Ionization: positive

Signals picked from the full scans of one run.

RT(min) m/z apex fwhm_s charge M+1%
16.71 676.617 3.7e1 4 - -
16.71 563.503 3.0e1 6 - -
16.71 621.381 2.9e1 8 - -
16.71 111.022 2.7e1 6 - -
16.71 103.959 1.3e1 4 - -
16.72 606.551 6.5e1 6 - -
16.72 608.557 6.4e1 5 - -
16.72 215.121 3.5e1 7 - -
16.72 658.576 3.2e1 6 - -
16.72 665.618 2.1e1 3 - -
16.73 606.557 7.7e1 14 - -
16.73 616.532 4.9e1 6 - -
16.73 624.587 4.6e1 3 - -
16.73 656.574 3.2e1 11 - -
16.73 547.468 2.5e1 5 - -
16.73 712.631 1.8e1 5 - -
16.73 124.090 1.4e1 5 - -
16.74 610.572 6.5e1 13 - -
16.74 595.551 3.7e1 6 - -
16.74 674.607 3.7e1 6 - -
16.74 704.648 4.4e1 5 - -
16.74 591.517 3.8e1 10 - -
16.74 589.507 3.2e1 9 - -
16.74 512.484 3.0e1 12 - -
16.74 338.337 2.3e1 3 - -
16.74 528.520 2.1e1 6 - -
16.74 511.466 1.9e1 3 - -
16.74 748.659 1.7e1 5 - -
16.74 554.383 1.3e1 5 - -
16.75 588.501 3.8e1 6 - -
16.75 603.516 3.6e1 8 - -
16.76 550.499 5.9e1 6 - -
16.76 648.586 5.7e1 9 - -
16.76 678.638 4.2e1 3 - -
16.76 688.621 4.2e1 6 - -
16.76 441.286 3.7e1 6 - -
16.76 526.510 3.1e1 3 - -
16.76 532.450 2.8e1 5 - -
16.76 687.625 1.9e1 6 - -
16.76 611.164 1.3e1 2 - -
16.77 674.593 3.8e1 7 - -
16.77 614.512 3.5e1 11 - -
16.78 582.554 6.5e1 21 1 51
16.78 574.500 4.0e1 6 - -
16.78 593.530 3.7e1 5 - -
16.78 566.156 2.8e1 5 - -
16.78 146.982 2.7e1 5 - -
16.78 547.453 2.5e1 6 - -
16.78 580.158 2.4e1 5 - -
16.78 301.141 1.6e1 5 - -
16.79 557.061 6.5e1 4 1 48
16.79 552.147 5.8e1 4 - -
16.79 552.519 5.6e1 4 - -
16.79 652.615 5.2e1 12 - -
16.79 550.493 5.0e1 5 1 45
16.79 521.100 4.4e1 4 - -
16.79 616.543 4.4e1 7 - -
16.79 548.472 3.8e1 10 - -
16.79 566.164 2.9e1 5 - -
16.79 597.560 2.5e1 3 - -
16.79 498.468 2.3e1 11 - -
16.79 744.687 2.0e1 4 - -
16.79 560.042 1.3e1 3 - -
16.79 564.156 7.6e1 6 - -
16.79 620.566 7.4e1 25 - -
16.79 637.599 2.9e1 4 - -
16.79 570.565 2.5e1 3 - -
16.79 503.078 2.4e1 4 - -
16.80 590.524 6.1e1 14 - -
16.80 520.103 5.9e1 4 - -
16.80 579.519 3.8e1 4 - -
16.80 575.493 3.5e1 4 - -
16.80 678.647 3.5e1 3 - -
16.80 496.457 2.4e1 6 - -
16.81 648.594 6.0e1 9 - -
16.81 646.578 5.7e1 21 - -
16.81 427.269 4.0e1 6 - -
16.81 506.432 2.1e1 5 - -
16.81 523.473 1.7e1 4 - -
16.82 554.518 4.6e1 5 - -
16.82 675.604 2.7e1 6 - -
16.82 586.502 2.7e1 9 - -
16.82 615.526 2.4e1 7 - -
16.82 691.640 2.3e1 6 - -
16.82 657.573 2.1e1 6 - -
16.82 599.472 2.0e1 5 - -
16.82 466.411 1.6e1 5 - -
16.82 484.450 1.3e1 3 - -
16.83 603.530 3.3e1 3 - -
16.83 680.652 2.9e1 7 - -
16.83 653.640 2.4e1 6 - -
16.83 149.028 2.0e1 7 - -
16.83 518.423 1.8e1 4 - -
16.84 539.493 4.4e1 11 - -
16.84 609.571 4.4e1 11 - -
16.85 664.610 5.3e1 13 - -
16.85 662.616 5.2e1 12 - -
16.85 638.600 5.1e1 4 - -
16.85 644.550 5.0e1 7 - -
16.85 536.482 4.7e1 14 - -
16.85 229.138 3.3e1 10 - -
16.85 642.543 3.1e1 4 - -
16.85 182.189 2.9e1 5 - -
16.85 601.507 2.8e1 6 - -
16.85 482.434 2.1e1 3 - -
16.85 102.096 2.0e1 3 - -
16.85 186.149 1.7e1 8 - -
16.85 144.983 4.7e1 7 - -
16.85 588.511 3.9e1 7 - -
16.85 560.478 3.7e1 16 - -
16.85 673.580 3.2e1 4 - -
16.86 652.627 4.7e1 6 - -
16.86 672.589 3.8e1 13 - -
16.86 494.433 2.2e1 6 - -
16.87 630.554 5.4e1 6 - -
16.87 565.513 4.4e1 8 - -
16.87 574.492 3.8e1 6 - -
16.88 622.580 7.7e1 11 - -
16.88 273.160 3.9e1 5 - -
16.88 586.493 3.1e1 3 - -
16.88 587.496 3.1e1 3 - -
16.88 575.483 3.0e1 5 - -
16.88 670.579 2.8e1 4 - -
16.88 511.459 2.7e1 3 - -
16.88 714.649 2.0e1 4 - -
16.89 591.527 4.4e1 8 - -
16.89 581.538 4.3e1 8 - -
16.89 567.523 3.7e1 5 - -
16.89 526.490 3.7e1 8 - -
16.89 553.516 3.4e1 7 - -
16.89 572.479 3.1e1 12 - -
16.89 563.483 3.0e1 8 - -
16.89 629.547 2.7e1 3 - -
16.90 650.603 6.1e1 7 - -
16.90 550.502 5.2e1 4 - -
16.90 616.540 4.8e1 5 - -
16.90 605.530 4.3e1 11 - -
16.90 510.471 3.6e1 9 - -
16.90 532.440 3.5e1 6 - -
16.90 512.492 3.3e1 3 - -
16.90 600.516 3.2e1 6 - -
16.90 603.521 3.1e1 3 - -
16.90 716.654 2.7e1 5 - -
16.90 653.619 2.0e1 5 - -
16.90 641.519 1.7e1 6 - -
16.90 630.545 5.8e1 16 - -
16.90 226.946 5.4e1 11 - -
16.90 551.489 3.9e1 6 - -
16.90 549.473 3.2e1 6 - -
16.90 623.598 2.7e1 5 - -
16.90 498.472 1.8e1 4 - -
16.91 566.530 6.4e1 6 - -
16.91 632.567 6.2e1 5 - -
16.91 593.543 4.4e1 8 - -
16.91 518.439 1.8e1 4 - -
16.91 217.099 1.8e1 7 - -
16.91 362.909 1.7e1 2 - -
16.91 392.275 1.6e1 5 - -
16.92 660.584 5.2e1 10 - -
16.92 265.957 4.7e1 7 - -
16.92 577.511 4.2e1 8 - -
16.92 644.563 4.2e1 5 - -
16.92 391.262 3.5e1 5 - -
16.92 430.890 3.1e1 7 - -
16.92 584.452 1.7e1 3 - -
16.92 505.429 1.6e1 5 - -
16.93 692.651 3.5e1 8 - -
16.93 619.561 3.2e1 5 - -
16.94 550.491 5.4e1 6 - -
16.94 588.498 4.8e1 11 - -
16.94 538.492 4.5e1 6 - -
16.94 526.498 4.1e1 6 - -
16.94 672.601 3.2e1 6 - -
16.94 625.605 2.5e1 3 - -
16.94 508.459 2.4e1 7 - -
16.94 401.920 2.2e1 5 - -
16.94 529.406 2.0e1 5 - -
16.94 666.514 1.8e1 3 - -
16.95 229.132 3.0e1 4 - -
16.95 584.564 2.6e1 5 - -
16.95 641.535 2.2e1 4 - -
16.95 541.516 2.2e1 4 - -
16.95 670.549 2.1e1 6 - -
16.96 441.277 4.7e1 13 - -
16.96 658.565 3.6e1 3 - -
16.96 577.505 3.3e1 2 - -
16.96 952.525 4.6e1 4 - -
16.96 821.475 2.6e1 6 - -
16.97 600.507 2.9e1 4 - -
16.97 278.200 2.5e1 3 - -
16.97 573.470 2.2e1 5 - -
16.97 547.458 2.0e1 4 - -
16.97 399.295 1.7e1 5 - -
16.97 103.958 1.6e1 9 - -
16.97 927.443 1.5e1 5 - -
16.97 485.324 1.5e1 4 - -
16.98 175.148 4.0e1 3 - -
16.98 593.358 3.6e1 4 - -
16.99 975.484 3.9e1 5 - -
16.99 173.132 2.3e1 3 - -
